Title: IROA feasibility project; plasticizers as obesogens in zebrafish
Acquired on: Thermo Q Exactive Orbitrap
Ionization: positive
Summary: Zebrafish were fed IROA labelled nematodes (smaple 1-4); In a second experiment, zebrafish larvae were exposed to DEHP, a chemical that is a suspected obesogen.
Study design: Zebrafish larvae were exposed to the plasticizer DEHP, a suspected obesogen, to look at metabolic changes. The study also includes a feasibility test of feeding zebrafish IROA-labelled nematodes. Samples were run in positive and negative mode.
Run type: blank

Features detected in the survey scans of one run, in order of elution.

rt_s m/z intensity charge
478 197.992 2.4e4 -
479 446.258 3.3e4 -
479 99.505 2.8e4 -
479 251.124 1.7e4 -
479 102.028 4.3e4 -
479 337.088 7.5e4 1
479 90.550 7.4e4 -
479 102.062 5.2e4 -
479 297.095 2.2e4 -
479 246.206 2.2e4 -
479 177.031 1.6e4 -
480 481.262 2.3e4 -
480 222.148 2.3e4 -
480 476.304 9.4e4 1
480 459.278 2.3e4 -
480 83.037 5.6e4 -
482 77.998 4.8e4 -
482 177.100 4.5e4 -
482 70.514 4.1e4 -
482 200.175 2.9e4 -
482 182.107 8.6e4 2
482 83.517 5.3e4 -
482 83.038 5.1e4 -
482 128.107 3.6e4 -
483 363.206 2.1e4 -
483 91.504 2.7e4 -
484 90.502 6.6e4 -
484 102.007 5.9e4 -
484 82.019 2.6e4 -
484 131.533 5.2e4 -
484 112.520 2.5e4 -
484 83.037 5.6e4 -
484 150.026 1.7e4 -
485 82.022 1.4e5 -
485 90.548 8.3e4 -
485 83.517 4.7e4 -
485 144.020 4.1e4 -
485 99.558 2.1e4 -
485 83.536 7.6e4 -
485 73.532 5.9e4 -
485 70.514 3.3e4 -
485 93.024 3.0e4 -
486 100.011 2.1e4 -
486 271.115 2.2e4 -
486 99.526 2.1e4 -
486 82.519 1.8e4 -
486 253.094 1.6e4 -
486 109.101 5.6e4 -
486 490.284 1.9e4 -
486 269.135 1.9e4 -
487 127.111 6.9e4 -
487 520.332 7.4e4 1
487 525.286 1.7e4 -
487 102.006 6.3e4 -
487 197.078 4.8e4 -
487 503.306 1.6e4 -
488 167.105 2.6e4 -
488 110.009 2.4e4 -
488 83.536 7.0e4 -
488 70.514 4.6e4 -
489 153.139 2.4e4 -
489 91.542 2.4e4 -
489 269.171 5.2e4 -
489 167.033 5.0e4 1
489 293.190 2.6e4 -
489 316.211 2.5e4 -
489 211.169 2.2e4 -
489 206.118 2.0e4 -
490 153.026 1.6e4 -
490 82.022 1.4e5 -
490 330.202 8.5e4 1
490 199.094 2.4e4 -
490 197.116 2.1e4 -
490 77.998 5.0e4 -
491 279.156 4.1e4 1
491 81.014 2.6e4 -
491 103.507 1.6e4 -
492 90.507 5.6e4 -
492 191.068 2.1e4 -
492 169.086 5.8e4 -
493 83.536 7.9e4 -
493 564.361 3.6e4 1
493 103.061 2.0e4 -
494 91.524 9.7e4 -
494 200.990 2.2e4 -
494 73.532 5.9e4 -
494 427.185 3.2e4 -
495 72.009 3.0e4 -
495 170.118 3.0e4 -
495 83.517 5.5e4 -
495 269.135 3.0e4 -
495 188.128 2.7e4 -
496 102.028 5.7e4 -
496 90.506 5.6e4 -
497 211.094 3.5e4 -
497 83.536 7.3e4 -
498 90.549 8.2e4 -
498 165.090 1.8e4 -
498 99.557 2.6e4 -
498 83.037 5.5e4 -
498 99.504 2.4e4 -
499 73.532 6.3e4 -
499 608.381 2.4e4 -
499 205.083 1.6e4 -
499 90.505 8.0e4 -
500 230.153 2.9e4 -
500 231.122 3.5e4 -
500 81.014 2.4e4 -
501 192.102 1.9e4 -
501 90.549 8.1e4 -
501 102.061 6.8e4 -
502 70.514 3.4e4 -
502 90.505 7.9e4 -
502 81.070 2.5e4 -
502 271.115 6.8e4 1
502 99.506 2.3e4 -
502 296.969 1.8e4 -
502 137.132 1.3e5 1
502 97.534 4.6e4 -
503 230.138 3.3e4 -
503 91.504 2.9e4 -
503 269.135 2.2e4 -
503 459.254 1.7e4 -
503 90.502 7.3e4 -
503 102.006 6.5e4 -
503 213.111 2.8e4 -
503 133.101 2.2e4 -
503 232.133 2.1e4 -
503 169.122 6.9e4 -
503 83.517 6.1e4 -
503 151.112 5.5e4 -
503 110.009 2.2e4 -
504 127.075 3.6e4 -
504 326.709 1.9e4 -
504 335.221 3.0e4 2
504 337.700 2.6e4 -
504 258.169 1.7e4 -
504 235.093 1.0e5 1
504 90.549 8.2e4 -
504 213.160 2.1e4 -
504 318.195 1.8e4 -
505 123.055 1.7e4 -
506 102.061 6.7e4 -
506 251.184 1.2e5 1
506 83.037 6.0e4 -
506 70.514 3.9e4 -
506 168.109 1.1e5 2
506 83.517 5.1e4 -
506 172.133 3.0e4 -
506 237.109 1.9e4 -
506 459.255 3.1e4 -
506 287.087 2.2e4 -
506 187.096 1.8e4 -
506 199.094 1.6e4 -
507 112.520 3.0e4 -
507 99.557 2.2e4 -
507 99.506 2.1e4 -
507 83.536 6.1e4 -
508 78.999 1.7e4 -
508 109.101 5.7e4 -
508 127.111 3.9e4 -
508 183.988 1.7e4 -
509 83.037 4.8e4 -
509 357.235 3.7e4 -
509 359.713 2.3e4 -
509 255.119 2.1e4 -
509 115.016 1.7e4 -
509 94.521 4.6e4 -
510 98.014 8.7e4 -
510 96.526 4.9e4 -
510 229.141 6.9e4 -
510 397.175 2.4e4 -
510 99.505 2.3e4 -
511 91.524 1.0e5 -
511 102.006 7.5e4 -
511 459.255 6.3e4 1
511 207.158 6.2e4 1
511 437.273 1.7e4 -
511 131.106 1.6e4 -
511 238.114 2.3e4 -
511 177.114 2.1e4 -
512 143.106 5.8e4 -
512 204.102 2.4e4 -
512 176.125 1.7e4 -
512 125.096 4.3e4 -
512 102.007 7.0e4 -
512 285.130 2.6e4 -
512 146.499 1.7e4 -
513 110.009 2.4e4 -
513 201.096 2.2e4 -
513 363.237 4.8e4 1
513 379.247 2.2e4 2
513 99.556 2.5e4 -
514 90.549 8.2e4 -
514 183.132 1.8e4 -
514 148.553 1.6e4 -
514 175.096 9.2e4 1
514 136.544 6.4e4 -
514 277.067 4.0e4 -
514 111.080 3.7e4 -
